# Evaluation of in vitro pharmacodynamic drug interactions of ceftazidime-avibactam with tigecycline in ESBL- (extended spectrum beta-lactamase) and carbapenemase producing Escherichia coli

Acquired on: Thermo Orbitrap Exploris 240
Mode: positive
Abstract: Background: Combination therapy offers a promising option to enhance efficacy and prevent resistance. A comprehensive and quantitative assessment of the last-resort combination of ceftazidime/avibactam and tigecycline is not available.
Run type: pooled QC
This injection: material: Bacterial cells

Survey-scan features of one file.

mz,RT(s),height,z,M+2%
647.375,133,7.1e5,-,-
677.422,133,6.8e5,-,-
669.454,134,3.5e6,1,-
592.381,134,2.1e6,1,30
306.144,134,1.7e6,1,-
251.143,134,1.2e6,-,-
303.170,134,7.3e5,-,-
371.181,135,8.0e6,-,-
136.062,135,6.0e6,1,-
289.154,135,4.9e6,1,-
70.065,135,4.2e6,-,-
120.081,135,3.2e6,-,-
408.249,135,2.7e6,1,-
231.162,135,1.7e6,-,-
649.343,135,1.7e6,1,-
342.227,135,1.6e6,-,-
219.080,135,1.5e6,-,-
251.141,135,1.5e6,-,-
120.078,135,7.7e5,-,-
307.111,135,6.3e5,-,-
514.323,136,2.1e6,-,-
271.165,136,1.5e6,-,-
289.139,136,1.1e6,-,-
280.167,136,1.0e6,-,-
712.411,136,8.8e5,1,-
780.522,136,7.9e5,-,-
557.333,136,7.3e5,-,-
171.076,136,6.8e5,-,-
461.242,136,6.6e5,-,-
482.297,137,1.6e6,-,-
601.344,137,1.4e6,-,-
231.177,137,1.1e6,-,-
279.134,137,1.1e6,1,-
372.184,138,1.6e6,-,-
539.286,138,7.1e5,-,-
410.171,139,1.3e6,1,-
333.221,139,1.0e6,-,-
768.522,139,9.7e5,1,-
259.129,139,6.5e5,-,-
515.326,139,6.2e5,-,-
377.145,140,1.0e6,-,-
677.434,140,9.0e5,1,-
229.149,140,9.0e5,-,-
378.238,141,1.1e6,1,-
546.386,141,1.0e6,-,-
356.265,141,7.3e5,-,-
251.139,141,7.2e5,-,-
229.147,141,7.0e5,-,-
599.328,141,6.8e5,-,-
403.153,141,6.8e5,-,-
139.050,142,3.6e6,1,-
374.171,142,8.3e5,-,-
303.191,142,8.2e5,-,-
505.302,143,6.2e6,1,6
277.118,143,3.2e6,1,-
449.273,143,1.0e6,-,-
337.223,143,8.2e5,-,-
754.506,144,1.7e6,1,-
553.229,144,8.9e5,-,-
521.296,145,9.5e5,-,-
658.399,145,8.1e5,-,-
604.333,145,7.9e5,1,-
615.359,146,5.3e6,1,-
245.194,146,4.4e6,-,-
572.401,146,4.3e6,-,-
245.179,146,4.3e6,-,-
306.108,146,2.4e6,-,-
550.286,146,1.8e6,1,-
288.098,146,1.5e6,-,-
268.104,146,8.8e5,-,-
618.349,146,7.2e5,1,-
297.126,146,6.8e5,-,-
590.354,146,6.5e5,-,-
245.133,147,1.4e6,-,-
360.193,147,1.3e6,1,-
576.396,147,9.6e5,-,-
698.395,147,8.8e5,-,-
245.170,147,8.3e5,-,-
562.380,147,7.4e5,-,-
246.183,148,4.1e6,1,-
489.364,148,2.2e6,1,-
544.334,148,1.4e6,1,-
537.375,148,1.1e6,1,-
323.139,148,9.6e5,-,-
525.375,148,8.6e5,1,-
376.223,149,3.7e6,1,-
560.401,149,2.3e6,-,-
305.149,149,1.6e6,1,-
61.297,149,1.3e6,-,-
573.405,149,1.1e6,-,-
209.128,149,1.1e6,-,-
621.323,149,9.1e5,-,-
267.168,149,7.3e5,-,-
426.307,149,7.1e5,-,-
153.102,149,6.5e5,-,-
199.180,150,2.0e6,-,-
358.208,150,1.6e6,-,-
505.229,150,7.4e5,-,-
657.455,151,2.0e6,-,-
245.196,151,1.6e6,-,-
245.199,151,1.4e6,-,-
245.135,151,1.1e6,-,-
657.396,152,1.7e6,-,-
461.273,152,1.6e6,1,-
580.382,152,9.3e5,-,-
561.405,152,9.1e5,-,-
229.161,152,7.3e5,-,-
877.574,152,6.2e5,-,-
70.065,153,4.0e6,-,-
558.385,153,2.1e6,1,-
392.192,153,1.7e6,-,-
89.042,153,9.1e5,-,-
445.302,153,6.8e5,-,-
118.122,153,1.6e6,-,-
574.417,153,1.5e6,-,-
477.247,153,7.4e5,1,-
227.139,154,3.9e6,1,25
268.129,154,3.5e6,1,-
740.490,154,2.6e6,1,8
566.365,154,1.2e6,1,-
641.422,154,8.4e5,1,-
659.433,155,6.7e5,-,-
287.160,156,2.2e6,-,-
251.141,156,2.0e6,-,-
251.143,156,1.6e6,-,-
306.108,156,1.3e6,-,-
228.418,156,6.8e5,-,-
137.046,157,6.5e6,1,-
94.065,157,1.0e6,-,-
258.144,157,9.4e5,-,-
288.097,157,6.6e5,-,-
245.179,158,2.9e6,-,-
468.245,158,1.0e6,-,-
498.328,158,8.3e5,1,-
766.506,159,2.5e6,-,-
253.157,159,1.7e6,-,-
366.179,159,1.2e6,-,-
385.280,159,1.1e6,-,-
715.422,159,1.1e6,-,-
245.168,159,7.0e5,-,-
293.113,160,3.2e6,-,-
328.235,160,1.5e6,-,-
259.111,160,1.0e6,-,-
230.122,160,8.7e5,-,-
169.133,160,8.3e5,-,-
677.420,160,7.9e5,-,-
328.206,160,7.2e5,-,-
578.365,161,4.7e6,1,-
183.113,161,1.8e6,-,-
211.108,161,7.4e5,-,-
643.438,162,2.9e6,1,-
556.370,162,2.8e6,1,-
767.509,162,1.0e6,1,-
627.370,162,7.1e5,-,-
229.118,163,7.4e6,-,-
457.229,163,2.5e6,1,-
329.220,163,2.2e6,-,-
251.156,163,2.0e6,-,-
231.176,163,1.1e6,-,-
121.076,163,7.0e5,-,-
72.081,164,4.2e6,1,-
405.165,164,1.1e6,-,-
300.155,165,1.9e6,-,-
281.177,165,8.7e5,-,-
328.211,166,2.1e6,-,-
166.072,166,1.2e6,-,-
180.149,166,7.8e5,-,-
369.165,166,7.8e6,-,-
120.081,166,1.6e6,-,-
251.161,166,1.4e6,-,-
229.147,166,1.2e6,-,-
521.224,166,1.1e6,1,-
653.385,166,6.6e5,1,-
687.409,166,6.6e5,-,-
360.195,167,6.1e6,1,6
245.149,167,1.5e6,1,-
254.117,167,1.3e6,-,-
231.163,167,1.3e6,-,-
279.159,167,9.4e5,-,-
210.112,167,6.4e5,-,-
61.040,168,1.7e6,-,-
578.318,168,7.6e5,1,-
124.039,169,1.7e6,-,-
280.167,169,8.7e5,-,-
72.081,170,3.8e6,-,-
326.171,170,1.6e6,-,-
325.175,170,1.6e6,1,-
253.154,170,8.4e5,-,-
594.385,170,7.3e5,1,-
251.096,170,6.7e5,-,-
174.076,170,6.6e5,-,-
251.158,171,2.1e6,-,-
328.212,171,1.4e6,-,-
749.406,171,1.3e6,1,-
279.162,171,1.2e6,-,-
647.327,171,7.7e5,-,-
251.135,171,6.8e5,-,-
559.331,171,6.7e5,-,-
306.108,172,2.4e6,1,-
599.328,172,6.1e5,-,-
370.169,173,1.5e6,-,-
539.318,173,1.2e6,1,-
156.113,173,1.1e6,-,-
229.147,173,9.6e5,-,-
288.098,173,9.0e5,-,-
183.149,173,8.3e5,-,-
558.328,174,1.9e6,-,-
251.163,174,7.4e5,-,-
247.119,175,1.9e6,1,-
272.139,175,8.0e5,-,-
721.387,176,1.5e6,1,-
164.070,176,9.5e5,-,-
699.391,176,9.1e5,1,-
554.281,176,7.1e5,-,-
251.142,177,1.4e6,-,-
701.407,177,1.2e6,1,-
741.428,177,9.8e5,1,-
408.249,178,7.1e6,1,4
358.143,178,6.4e5,-,-
237.123,178,6.1e5,-,-
240.102,178,6.3e6,1,-
251.143,178,1.2e6,-,-
106.050,178,1.0e6,-,-
721.448,178,8.8e5,1,-
114.066,179,7.3e6,-,-
350.207,179,5.8e6,1,-
120.081,179,3.2e6,1,-
644.376,179,2.1e6,1,-
85.076,179,1.2e6,-,-
245.128,179,1.1e6,-,-
580.370,179,9.5e5,1,-
719.432,179,6.6e5,1,-
261.090,180,4.9e6,1,-
445.302,180,2.3e6,1,-
378.213,180,1.3e6,-,-
209.128,180,9.5e5,-,-
362.211,180,9.3e5,-,-
513.268,180,9.2e5,1,-
624.396,180,8.3e5,1,-
128.070,180,8.2e5,-,-
622.380,181,1.8e6,1,-
521.173,181,1.1e6,1,-
735.391,181,9.3e5,1,-
235.144,181,8.5e5,-,-
206.117,181,7.9e5,-,-
266.152,181,7.1e5,-,-
787.458,181,6.4e5,1,-
319.205,181,6.2e5,-,-
658.379,182,9.6e5,-,-
416.215,182,7.2e5,-,-
285.134,183,4.2e6,1,-
229.147,183,1.2e6,-,-
265.147,183,1.0e6,-,-
189.102,183,9.7e5,-,-
525.270,184,2.9e6,1,-
607.380,184,9.6e5,1,-
556.333,185,1.2e6,1,-
229.162,186,1.4e6,-,-
429.282,187,1.2e6,-,-
287.171,188,4.3e6,1,-
70.065,188,4.3e6,-,-
396.195,188,1.8e6,1,-
229.147,188,1.4e6,-,-
231.158,188,1.1e6,-,-
227.125,188,8.5e5,-,-
342.213,190,1.6e6,1,-
415.255,191,1.9e6,-,-
229.148,191,1.2e6,-,-
104.053,192,1.5e6,-,-
314.207,193,7.7e6,1,-
357.165,193,1.2e6,-,-
487.312,193,1.1e6,1,-
231.162,194,1.6e6,-,-
229.161,194,1.2e6,-,-
70.065,196,4.3e6,-,-
120.081,196,1.5e6,-,-
619.344,196,1.4e6,-,-
173.128,196,8.4e5,-,-
185.128,197,1.4e6,-,-
231.158,198,1.1e6,1,-
313.154,198,9.9e5,1,-
556.370,199,3.1e6,1,-
346.233,199,1.9e6,1,-
249.090,199,1.5e6,-,-
293.647,199,6.7e5,-,-
231.162,200,2.2e6,-,-
227.175,200,1.1e6,-,-
641.422,200,9.5e5,-,-
655.438,200,6.8e5,-,-
305.149,201,1.8e6,1,-
186.087,203,2.0e6,-,-
414.279,203,7.4e5,-,-
231.123,203,7.3e5,-,-
726.369,204,7.9e5,-,-
417.216,204,1.1e6,-,-
213.160,205,3.4e6,-,-
643.438,205,3.0e6,1,12
229.162,205,9.6e5,-,-
584.321,205,9.2e5,1,-
297.126,206,7.2e6,1,7
403.150,206,5.1e6,1,-
586.287,206,7.2e5,-,-
459.260,207,3.6e6,1,-
413.275,207,3.2e6,-,-
445.302,207,1.3e6,-,-
578.354,208,1.7e6,1,-
120.081,208,1.5e6,-,-
104.104,208,6.7e5,-,-
231.162,209,4.1e6,-,-
359.160,210,1.9e6,-,-
633.312,210,1.8e6,1,-
104.104,210,1.5e6,-,-
104.109,210,1.2e6,-,-
171.149,211,3.9e6,1,-
104.105,211,1.8e6,-,-
534.422,211,7.1e5,-,-
104.092,211,6.6e5,-,-
437.369,212,2.4e6,1,-
207.207,212,6.3e5,-,-
302.207,213,2.5e6,1,-
259.165,213,1.3e6,-,-
631.438,214,7.5e6,1,12
651.407,214,2.8e6,-,-
364.186,214,1.1e6,-,-
245.128,214,1.0e6,-,-
231.184,214,9.7e5,-,-
653.420,214,9.1e5,1,-
617.422,214,6.3e5,-,-
550.334,215,3.9e6,1,-
238.138,215,2.0e6,-,-
121.065,215,1.7e6,-,-
317.220,215,1.1e6,-,-
229.097,215,9.3e5,-,-
542.390,215,8.9e5,-,-
552.350,215,7.7e5,-,-
482.297,216,1.6e6,-,-
557.401,216,1.2e6,-,-
104.110,216,8.6e5,-,-
73.084,216,7.3e5,-,-
533.373,216,6.3e5,-,-
530.354,216,6.3e5,-,-
231.164,216,7.1e6,-,-
399.260,216,5.2e6,-,-
231.121,216,2.1e6,-,-
497.242,216,1.4e6,1,-
629.422,216,1.2e6,-,-
200.147,216,1.2e6,-,-
652.410,216,1.1e6,-,-
281.099,216,9.1e5,-,-
228.418,216,8.5e5,-,-
548.392,216,7.5e5,-,-
138.091,216,7.1e5,-,-
565.342,216,6.3e5,-,-
270.181,217,1.5e6,-,-
298.212,217,6.1e5,-,-
247.144,218,2.3e6,1,-
532.370,218,1.5e6,-,-
570.302,218,8.2e5,-,-
231.178,219,7.6e6,-,-
566.354,219,4.2e6,-,-
72.079,219,3.8e6,-,-
564.338,219,2.0e6,-,-
219.149,219,1.4e6,-,-
120.080,219,1.1e6,-,-
577.370,219,7.0e5,-,-
185.165,220,4.4e6,-,-
400.263,220,1.0e6,-,-
338.204,221,2.7e6,1,-
236.116,221,1.2e6,-,-
461.333,221,1.2e6,-,-
87.100,221,1.1e6,-,-
462.246,221,9.5e5,-,-
358.173,221,9.2e5,-,-
271.189,222,3.5e6,1,-
354.179,222,1.9e6,-,-
585.407,222,1.4e6,-,-
567.357,222,1.3e6,-,-
231.176,223,7.2e6,-,-
231.180,223,3.3e6,-,-
112.087,223,2.6e6,-,-
342.249,223,1.2e6,-,-
228.416,223,1.0e6,-,-
491.286,224,7.3e6,-,-
231.219,224,2.0e6,1,-
231.124,224,1.8e6,-,-
279.133,224,1.0e6,-,-
232.167,225,7.5e6,-,-
231.163,226,7.0e6,-,-
120.081,226,1.6e6,-,-
270.184,226,1.5e6,-,-
548.365,226,1.0e6,-,-
562.380,226,9.7e5,1,-
760.470,226,6.3e5,-,-
493.229,227,2.0e6,-,-
492.289,227,1.8e6,-,-
87.100,227,1.4e6,-,-
200.128,227,1.2e6,-,-
257.186,227,8.5e5,-,-
386.248,227,7.7e5,-,-
556.333,227,7.2e5,-,-
